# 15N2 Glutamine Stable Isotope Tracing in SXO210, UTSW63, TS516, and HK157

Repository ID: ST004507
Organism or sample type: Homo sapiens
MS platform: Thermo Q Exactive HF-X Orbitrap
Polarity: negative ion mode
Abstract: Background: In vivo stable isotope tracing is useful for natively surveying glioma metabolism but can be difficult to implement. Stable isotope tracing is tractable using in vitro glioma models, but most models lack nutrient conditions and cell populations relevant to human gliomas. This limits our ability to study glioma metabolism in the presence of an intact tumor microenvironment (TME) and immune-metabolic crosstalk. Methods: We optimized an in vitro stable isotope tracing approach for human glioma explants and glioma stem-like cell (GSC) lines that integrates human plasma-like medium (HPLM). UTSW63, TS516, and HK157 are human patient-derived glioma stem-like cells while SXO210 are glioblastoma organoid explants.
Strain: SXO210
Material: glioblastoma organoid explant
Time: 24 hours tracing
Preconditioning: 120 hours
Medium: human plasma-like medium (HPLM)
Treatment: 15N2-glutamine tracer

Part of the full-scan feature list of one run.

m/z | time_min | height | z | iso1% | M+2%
204.913 | 9.26 | 5.9e4 | - | - | -
127.040 | 9.26 | 5.8e4 | - | - | -
87.047 | 9.26 | 5.3e4 | - | - | -
406.903 | 9.28 | 1.2e5 | - | - | -
289.141 | 9.28 | 1.2e5 | - | - | -
135.971 | 9.28 | 1.0e5 | - | - | -
299.027 | 9.28 | 7.7e4 | - | - | -
257.925 | 9.28 | 7.7e4 | - | - | -
280.958 | 9.28 | 6.8e4 | - | - | -
155.038 | 9.28 | 6.7e4 | - | - | -
99.045 | 9.28 | 6.3e4 | - | - | -
259.921 | 9.28 | 5.3e4 | - | - | -
213.150 | 9.28 | 5.1e4 | - | - | -
149.945 | 9.28 | 4.9e4 | - | - | -
147.030 | 9.30 | 8.2e5 | - | - | -
181.014 | 9.30 | 3.2e5 | - | - | -
165.028 | 9.30 | 2.8e5 | - | - | -
165.003 | 9.30 | 2.6e5 | - | - | -
102.020 | 9.30 | 2.3e5 | - | - | -
132.057 | 9.30 | 1.5e5 | - | - | -
107.037 | 9.30 | 1.3e5 | - | - | -
137.036 | 9.30 | 1.2e5 | - | - | -
103.040 | 9.30 | 7.8e4 | - | - | -
172.970 | 9.30 | 6.6e4 | - | - | -
197.958 | 9.30 | 6.2e4 | - | - | -
139.004 | 9.30 | 5.5e4 | - | - | -
297.244 | 9.30 | 5.3e4 | - | - | -
119.012 | 9.32 | 1.1e5 | - | - | -
242.985 | 9.33 | 8.9e4 | - | - | -
306.990 | 9.33 | 8.2e4 | - | - | -
322.045 | 9.33 | 6.7e4 | - | - | -
289.947 | 9.33 | 5.8e4 | - | - | -
426.023 | 9.35 | 5.1e5 | 1 | 13 | -
136.991 | 9.35 | 1.4e5 | - | - | -
156.067 | 9.35 | 6.0e4 | - | - | -
327.182 | 9.35 | 5.7e4 | - | - | -
155.005 | 9.37 | 2.6e5 | - | - | -
347.040 | 9.37 | 1.7e5 | - | - | -
154.015 | 9.37 | 8.1e4 | - | - | -
271.105 | 9.37 | 6.7e4 | - | - | -
261.073 | 9.39 | 5.0e5 | 1 | 10 | -
165.008 | 9.39 | 2.9e5 | - | - | -
121.027 | 9.39 | 2.7e5 | - | - | -
121.054 | 9.39 | 2.1e5 | - | - | -
160.025 | 9.39 | 1.6e5 | - | - | -
96.952 | 9.39 | 8.8e4 | - | - | -
170.997 | 9.39 | 8.6e4 | - | - | -
78.960 | 9.39 | 8.0e4 | - | - | -
157.006 | 9.39 | 7.4e4 | - | - | -
356.898 | 9.39 | 6.8e4 | - | - | -
158.127 | 9.39 | 6.1e4 | - | - | -
129.031 | 9.39 | 6.0e4 | - | - | -
291.084 | 9.41 | 2.1e5 | - | - | -
337.000 | 9.41 | 1.3e5 | - | - | -
341.026 | 9.41 | 1.1e5 | - | - | -
298.932 | 9.41 | 1.1e5 | - | - | -
322.987 | 9.41 | 9.0e4 | - | - | -
174.947 | 9.43 | 5.2e5 | - | - | -
267.029 | 9.43 | 1.7e5 | - | - | -
216.929 | 9.43 | 9.1e4 | - | - | -
124.004 | 9.43 | 7.4e4 | - | - | -
194.947 | 9.45 | 1.6e5 | - | - | -
303.004 | 9.45 | 9.2e4 | - | - | -
314.906 | 9.45 | 8.8e4 | - | - | -
282.958 | 9.45 | 8.0e4 | - | - | -
378.982 | 9.45 | 6.8e4 | - | - | -
261.027 | 9.45 | 6.6e4 | - | - | -
176.936 | 9.45 | 5.9e4 | - | - | -
199.134 | 9.45 | 5.7e4 | - | - | -
87.010 | 9.45 | 4.9e4 | - | - | -
326.982 | 9.45 | 4.8e4 | - | - | -
178.973 | 9.47 | 3.9e5 | - | - | -
165.002 | 9.47 | 2.1e5 | - | - | -
234.914 | 9.47 | 1.9e5 | - | - | -
252.924 | 9.47 | 1.7e5 | - | - | -
312.891 | 9.47 | 7.8e4 | - | - | -
166.015 | 9.47 | 7.5e4 | - | - | -
127.001 | 9.47 | 7.3e4 | - | - | -
179.035 | 9.47 | 6.5e4 | - | - | -
330.902 | 9.47 | 6.3e4 | - | - | -
346.993 | 9.49 | 4.9e5 | - | - | -
119.059 | 9.51 | 1.4e5 | - | - | -
96.988 | 9.51 | 8.9e4 | - | - | -
200.955 | 9.51 | 7.2e4 | - | - | -
191.020 | 9.51 | 5.6e4 | - | - | -
260.026 | 9.53 | 2.4e5 | - | - | -
165.033 | 9.53 | 2.2e5 | - | - | -
165.037 | 9.53 | 1.9e5 | - | - | -
324.984 | 9.53 | 8.4e4 | - | - | -
177.041 | 9.53 | 6.8e4 | - | - | -
169.087 | 9.53 | 5.8e4 | - | - | -
145.014 | 9.55 | 9.0e5 | 1 | 4 | -
103.004 | 9.55 | 8.2e5 | - | - | -
101.024 | 9.55 | 7.0e5 | - | - | -
414.978 | 9.55 | 5.3e4 | - | - | -
289.033 | 9.57 | 6.6e5 | 1 | 9 | -
260.976 | 9.57 | 7.5e4 | - | - | -
124.004 | 9.57 | 7.1e4 | - | - | -
164.036 | 9.57 | 6.2e4 | - | - | -
326.188 | 9.59 | 6.9e4 | - | - | -
164.979 | 9.61 | 8.6e5 | - | - | -
77.040 | 9.61 | 2.2e5 | - | - | -
225.215 | 9.61 | 1.6e5 | - | - | -
155.038 | 9.61 | 5.8e4 | - | - | -
124.004 | 9.61 | 5.7e4 | - | - | -
123.036 | 9.62 | 5.9e4 | - | - | -
213.186 | 9.62 | 5.1e4 | - | - | -
166.054 | 9.64 | 4.5e5 | 1 | 8 | -
165.056 | 9.64 | 2.0e5 | - | - | -
207.051 | 9.64 | 5.6e4 | - | - | -
173.958 | 9.66 | 3.3e5 | - | - | -
310.902 | 9.66 | 3.1e5 | - | - | -
292.892 | 9.66 | 2.8e5 | - | - | -
370.869 | 9.66 | 2.4e5 | - | - | -
155.005 | 9.66 | 1.9e5 | - | - | -
254.961 | 9.66 | 1.5e5 | - | - | -
233.924 | 9.66 | 1.3e5 | - | - | -
234.922 | 9.66 | 1.0e5 | - | - | -
155.947 | 9.66 | 8.2e4 | - | - | -
187.098 | 9.66 | 7.6e4 | - | - | -
352.859 | 9.66 | 5.2e4 | - | - | -
129.032 | 9.66 | 5.0e4 | - | - | -
77.040 | 9.68 | 1.7e5 | - | - | -
425.081 | 9.68 | 5.3e4 | - | - | -
236.988 | 9.70 | 3.5e5 | - | - | -
132.986 | 9.70 | 2.5e5 | - | - | -
133.011 | 9.70 | 2.3e5 | - | - | -
107.036 | 9.70 | 5.9e4 | - | - | -
133.042 | 9.72 | 1.8e5 | - | - | -
121.026 | 9.72 | 1.2e5 | - | - | -
133.017 | 9.72 | 1.0e5 | - | - | -
314.966 | 9.74 | 2.0e5 | - | - | -
319.044 | 9.74 | 9.3e4 | - | - | -
278.930 | 9.74 | 6.9e4 | - | - | -
327.182 | 9.74 | 5.6e4 | - | - | -
237.125 | 9.74 | 4.7e4 | - | - | -
71.014 | 9.76 | 1.8e5 | - | - | -
235.992 | 9.76 | 9.6e4 | - | - | -
313.969 | 9.76 | 6.7e4 | - | - | -
113.061 | 9.76 | 5.9e4 | - | - | -
124.052 | 9.76 | 4.7e4 | - | - | -
106.041 | 9.78 | 7.0e5 | - | - | -
210.008 | 9.78 | 6.5e5 | - | - | -
132.057 | 9.78 | 1.1e5 | - | - | -
194.997 | 9.78 | 6.3e4 | - | - | -
291.084 | 9.78 | 5.9e4 | - | - | -
130.041 | 9.78 | 5.6e4 | - | - | -
158.127 | 9.78 | 5.4e4 | - | - | -
101.042 | 9.78 | 5.1e4 | - | - | -
116.960 | 9.78 | 4.7e4 | - | - | -
77.040 | 9.80 | 2.1e5 | - | - | -
182.997 | 9.80 | 1.7e5 | - | - | -
114.936 | 9.80 | 1.2e5 | - | - | -
338.985 | 9.80 | 1.2e5 | - | - | -
92.975 | 9.80 | 1.1e5 | - | - | -
212.004 | 9.80 | 5.8e4 | - | - | -
155.071 | 9.80 | 5.6e4 | - | - | -
195.030 | 9.80 | 5.6e4 | - | - | -
101.026 | 9.80 | 5.2e4 | - | - | -
133.017 | 9.82 | 2.3e5 | - | - | -
362.051 | 9.82 | 1.5e5 | - | - | -
363.048 | 9.82 | 8.4e4 | - | - | -
199.970 | 9.82 | 6.9e4 | - | - | -
73.030 | 9.84 | 4.8e5 | - | - | -
96.988 | 9.84 | 6.2e4 | - | - | -
259.027 | 9.84 | 5.1e4 | - | - | -
155.037 | 9.84 | 4.9e4 | - | - | -
232.979 | 9.86 | 6.6e5 | - | - | -
208.935 | 9.86 | 4.5e5 | - | - | -
310.902 | 9.86 | 3.3e5 | - | - | -
292.892 | 9.86 | 3.2e5 | - | - | -
146.046 | 9.86 | 2.9e5 | - | - | -
565.049 | 9.86 | 2.8e5 | - | - | -
370.869 | 9.86 | 2.3e5 | - | - | -
292.946 | 9.86 | 1.9e5 | - | - | -
233.924 | 9.86 | 1.8e5 | - | - | -
252.925 | 9.86 | 1.7e5 | - | - | -
341.026 | 9.86 | 1.6e5 | - | - | -
286.912 | 9.86 | 1.4e5 | - | - | -
144.976 | 9.86 | 1.4e5 | - | - | -
337.000 | 9.86 | 1.3e5 | - | - | -
199.002 | 9.86 | 1.0e5 | - | - | -
357.000 | 9.86 | 9.4e4 | - | - | -
200.955 | 9.86 | 7.1e4 | - | - | -
378.982 | 9.86 | 6.0e4 | - | - | -
233.979 | 9.86 | 5.6e4 | - | - | -
100.986 | 9.88 | 1.7e5 | - | - | -
135.045 | 9.88 | 8.4e4 | - | - | -
123.020 | 9.88 | 6.5e4 | - | - | -
162.020 | 9.88 | 5.6e4 | - | - | -
337.898 | 9.90 | 5.5e4 | - | - | -
179.035 | 9.90 | 4.7e4 | - | - | -
165.058 | 9.92 | 9.9e5 | 1 | 9 | -
137.004 | 9.92 | 1.9e5 | - | - | -
77.040 | 9.92 | 1.7e5 | - | - | -
165.011 | 9.92 | 1.7e5 | - | - | -
168.991 | 9.92 | 9.3e4 | - | - | -
164.979 | 9.93 | 7.1e5 | - | - | -
113.024 | 9.93 | 1.2e5 | - | - | -
94.995 | 9.93 | 1.1e5 | - | - | -
84.991 | 9.93 | 7.5e4 | - | - | -
150.002 | 9.93 | 6.0e4 | - | - | -
112.015 | 9.93 | 5.3e4 | - | - | -
121.027 | 9.95 | 1.9e5 | - | - | -
180.088 | 9.95 | 5.8e4 | - | - | -
116.035 | 9.97 | 2.2e5 | - | - | -
152.986 | 9.97 | 1.9e5 | - | - | -
246.981 | 9.97 | 1.1e5 | - | - | -
135.031 | 9.97 | 7.8e4 | - | - | -
370.869 | 9.97 | 6.6e4 | - | - | -
299.027 | 9.97 | 5.2e4 | - | - | -
213.150 | 9.97 | 4.9e4 | - | - | -
340.924 | 9.99 | 1.5e5 | - | - | -
275.089 | 9.99 | 1.2e5 | - | - | -
165.040 | 9.99 | 1.0e5 | - | - | -
140.986 | 9.99 | 7.4e4 | - | - | -
286.954 | 9.99 | 7.2e4 | - | - | -
215.068 | 9.99 | 6.5e4 | - | - | -
101.042 | 9.99 | 5.1e4 | - | - | -
344.959 | 9.99 | 4.9e4 | - | - | -
119.011 | 10.01 | 1.5e5 | - | - | -
220.945 | 10.01 | 1.2e5 | - | - | -
147.030 | 10.01 | 7.6e4 | - | - | -
90.010 | 10.01 | 4.8e4 | - | - | -
248.058 | 10.01 | 4.7e4 | - | - | -
220.887 | 10.03 | 6.7e4 | - | - | -
356.899 | 10.03 | 6.6e4 | - | - | -
124.004 | 10.03 | 6.3e4 | - | - | -
169.087 | 10.03 | 5.4e4 | - | - | -
165.067 | 10.03 | 5.1e4 | - | - | -
165.578 | 10.03 | 4.8e4 | - | - | -
121.039 | 10.05 | 9.9e4 | - | - | -
97.030 | 10.05 | 5.8e4 | - | - | -
101.080 | 10.05 | 5.2e4 | - | - | -
313.053 | 10.09 | 7.7e4 | - | - | -
139.004 | 10.09 | 5.4e4 | - | - | -
156.912 | 10.09 | 4.7e4 | - | - | -
262.955 | 10.11 | 1.2e5 | - | - | -
136.991 | 10.11 | 1.1e5 | - | - | -
114.936 | 10.11 | 9.4e4 | - | - | -
204.971 | 10.11 | 7.0e4 | - | - | -
124.004 | 10.11 | 6.5e4 | - | - | -
241.980 | 10.13 | 2.0e5 | - | - | -
119.011 | 10.13 | 1.2e5 | - | - | -
119.032 | 10.13 | 6.8e4 | - | - | -
144.030 | 10.13 | 4.8e4 | - | - | -
116.973 | 10.15 | 9.7e4 | - | - | -
119.059 | 10.17 | 1.4e5 | - | - | -
165.032 | 10.17 | 1.4e5 | - | - | -
233.155 | 10.17 | 6.3e4 | - | - | -
155.038 | 10.17 | 5.9e4 | - | - | -
164.979 | 10.19 | 4.0e5 | 1 | 17 | -
505.989 | 10.19 | 2.2e5 | - | - | -
276.932 | 10.19 | 1.3e5 | - | - | -
89.026 | 10.19 | 9.8e4 | - | - | -
338.067 | 10.19 | 7.4e4 | - | - | -
418.902 | 10.19 | 5.9e4 | - | - | -
238.109 | 10.19 | 5.1e4 | - | - | -
165.007 | 10.21 | 1.8e5 | - | - | -
98.967 | 10.21 | 1.4e5 | - | - | -
165.040 | 10.21 | 8.5e4 | - | - | -
416.963 | 10.21 | 7.1e4 | - | - | -
278.929 | 10.21 | 5.1e4 | - | - | -
302.891 | 10.21 | 5.0e4 | - | - | -
633.128 | 10.23 | 8.0e4 | - | - | -
611.146 | 10.24 | 4.9e5 | 1 | 23 | -
325.185 | 10.24 | 2.8e5 | 1 | 18 | -
305.069 | 10.24 | 2.7e5 | - | - | -
265.148 | 10.24 | 2.5e5 | - | - | -
155.004 | 10.24 | 2.0e5 | - | - | -
310.902 | 10.24 | 1.6e5 | - | - | -
339.200 | 10.24 | 1.4e5 | - | - | -
165.037 | 10.24 | 1.3e5 | - | - | -
121.026 | 10.24 | 1.3e5 | - | - | -
134.047 | 10.24 | 7.5e4 | - | - | -
196.984 | 10.26 | 6.1e4 | - | - | -
87.047 | 10.26 | 5.0e4 | - | - | -
269.212 | 10.28 | 7.5e4 | - | - | -
236.919 | 10.28 | 6.6e4 | - | - | -
337.899 | 10.28 | 5.6e4 | - | - | -
85.004 | 10.30 | 2.7e5 | - | - | -
121.039 | 10.30 | 9.9e4 | - | - | -
136.040 | 10.30 | 5.6e4 | - | - | -
138.028 | 10.30 | 5.4e4 | - | - | -
99.006 | 10.32 | 8.3e5 | - | - | -
310.902 | 10.32 | 3.7e5 | - | - | -
292.892 | 10.32 | 2.7e5 | - | - | -
292.946 | 10.32 | 2.1e5 | - | - | -
146.046 | 10.32 | 2.0e5 | - | - | -
233.924 | 10.32 | 1.9e5 | - | - | -
92.012 | 10.32 | 1.6e5 | - | - | -
254.961 | 10.32 | 1.4e5 | - | - | -
236.024 | 10.32 | 1.4e5 | - | - | -
210.932 | 10.32 | 1.3e5 | - | - | -
84.009 | 10.32 | 1.2e5 | - | - | -
314.928 | 10.32 | 9.3e4 | - | - | -
195.008 | 10.32 | 8.4e4 | - | - | -
233.979 | 10.32 | 7.5e4 | - | - | -
113.036 | 10.32 | 7.3e4 | - | - | -
108.021 | 10.32 | 6.3e4 | - | - | -
130.041 | 10.32 | 6.0e4 | - | - | -
305.571 | 10.32 | 5.5e4 | - | - | -
165.067 | 10.32 | 4.8e4 | - | - | -
294.889 | 10.32 | 4.8e4 | - | - | -
165.036 | 10.34 | 1.7e5 | - | - | -
223.020 | 10.34 | 1.1e5 | - | - | -
188.982 | 10.34 | 7.5e4 | - | - | -
164.994 | 10.34 | 6.1e4 | - | - | -
198.992 | 10.34 | 6.1e4 | - | - | -
115.015 | 10.34 | 5.8e4 | - | - | -
154.015 | 10.34 | 5.5e4 | - | - | -
120.057 | 10.34 | 5.1e4 | - | - | -
134.036 | 10.36 | 1.3e5 | - | - | -
92.025 | 10.36 | 1.1e5 | - | - | -
124.052 | 10.36 | 9.4e4 | - | - | -
110.036 | 10.36 | 8.9e4 | - | - | -
82.030 | 10.36 | 7.9e4 | - | - | -
135.031 | 10.36 | 7.0e4 | - | - | -
93.010 | 10.36 | 6.3e4 | - | - | -
234.976 | 10.36 | 5.7e4 | - | - | -
263.013 | 10.36 | 5.0e4 | - | - | -
80.012 | 10.36 | 5.0e4 | - | - | -
121.027 | 10.40 | 1.6e5 | - | - | -
197.958 | 10.40 | 5.1e4 | - | - | -
154.967 | 10.40 | 4.8e4 | - | - | -
165.059 | 10.42 | 9.9e5 | - | - | -
164.981 | 10.42 | 7.7e5 | - | - | -
121.005 | 10.42 | 2.3e5 | - | - | -
165.032 | 10.42 | 2.2e5 | - | - | -
121.039 | 10.42 | 9.7e4 | - | - | -
147.030 | 10.42 | 5.3e4 | - | - | -
165.016 | 10.44 | 6.4e5 | - | - | -
121.054 | 10.44 | 2.9e5 | - | - | -
124.004 | 10.44 | 9.8e4 | - | - | -
125.900 | 10.46 | 1.3e5 | - | - | -
122.036 | 10.46 | 5.6e4 | - | - | -
121.039 | 10.48 | 8.7e4 | - | - | -
158.127 | 10.50 | 4.9e4 | - | - | -
88.988 | 10.56 | 6.4e5 | - | - | -
203.056 | 10.56 | 7.6e4 | - | - | -
154.960 | 10.56 | 5.9e4 | - | - | -
101.080 | 10.56 | 4.8e4 | - | - | -
83.025 | 10.57 | 8.3e5 | - | - | -
109.041 | 10.57 | 4.6e5 | - | - | -
91.030 | 10.57 | 2.0e5 | - | - | -
77.040 | 10.57 | 1.6e5 | - | - | -
132.057 | 10.57 | 1.5e5 | - | - | -
158.010 | 10.57 | 1.5e5 | - | - | -
134.036 | 10.57 | 1.3e5 | - | - | -
210.973 | 10.57 | 1.1e5 | - | - | -
114.936 | 10.57 | 1.1e5 | - | - | -
86.025 | 10.57 | 1.0e5 | - | - | -
82.030 | 10.57 | 1.0e5 | - | - | -
89.026 | 10.57 | 9.8e4 | - | - | -
119.032 | 10.57 | 7.6e4 | - | - | -
130.041 | 10.57 | 6.5e4 | - | - | -
125.036 | 10.57 | 6.4e4 | - | - | -
120.057 | 10.57 | 5.6e4 | - | - | -
93.010 | 10.57 | 5.1e4 | - | - | -
133.052 | 10.57 | 4.8e4 | - | - | -
168.981 | 10.59 | 6.7e5 | - | - | -
288.950 | 10.59 | 2.7e5 | - | - | -
366.927 | 10.59 | 8.5e4 | - | - | -
303.084 | 10.59 | 6.9e4 | - | - | -
287.954 | 10.59 | 6.1e4 | - | - | -
323.038 | 10.59 | 6.0e4 | - | - | -
200.987 | 10.61 | 5.3e5 | - | - | -
291.084 | 10.61 | 4.2e5 | 1 | 8 | -
210.008 | 10.61 | 1.5e5 | - | - | -
298.922 | 10.61 | 1.1e5 | - | - | -
87.020 | 10.61 | 6.3e4 | - | - | -
191.020 | 10.61 | 4.9e4 | - | - | -
170.977 | 10.61 | 4.7e4 | - | - | -
98.956 | 10.63 | 6.4e5 | - | - | -
216.910 | 10.63 | 4.6e5 | - | - | -
389.051 | 10.63 | 1.9e5 | - | - | -
96.942 | 10.63 | 1.8e5 | - | - | -
200.945 | 10.63 | 1.7e5 | - | - | -
178.963 | 10.63 | 1.4e5 | - | - | -
330.892 | 10.63 | 1.3e5 | - | - | -
276.848 | 10.63 | 1.3e5 | - | - | -
238.892 | 10.63 | 9.3e4 | - | - | -
254.912 | 10.63 | 8.0e4 | - | - | -
284.969 | 10.63 | 7.4e4 | - | - | -
312.894 | 10.63 | 6.5e4 | - | - | -
271.925 | 10.63 | 5.5e4 | - | - | -
194.928 | 10.65 | 8.9e5 | - | - | -
252.915 | 10.65 | 8.7e5 | - | - | -
270.926 | 10.65 | 7.1e5 | - | - | -
174.937 | 10.65 | 5.1e5 | - | - | -
118.942 | 10.65 | 3.0e5 | - | - | -
96.978 | 10.65 | 2.8e5 | - | - | -
348.903 | 10.65 | 2.1e5 | - | - | -
232.884 | 10.65 | 1.6e5 | - | - | -
216.919 | 10.65 | 1.3e5 | - | - | -
97.960 | 10.65 | 1.3e5 | - | - | -
218.945 | 10.65 | 1.2e5 | - | - | -
96.943 | 10.65 | 1.1e5 | - | - | -
260.874 | 10.65 | 9.3e4 | - | - | -
253.915 | 10.65 | 7.4e4 | - | - | -
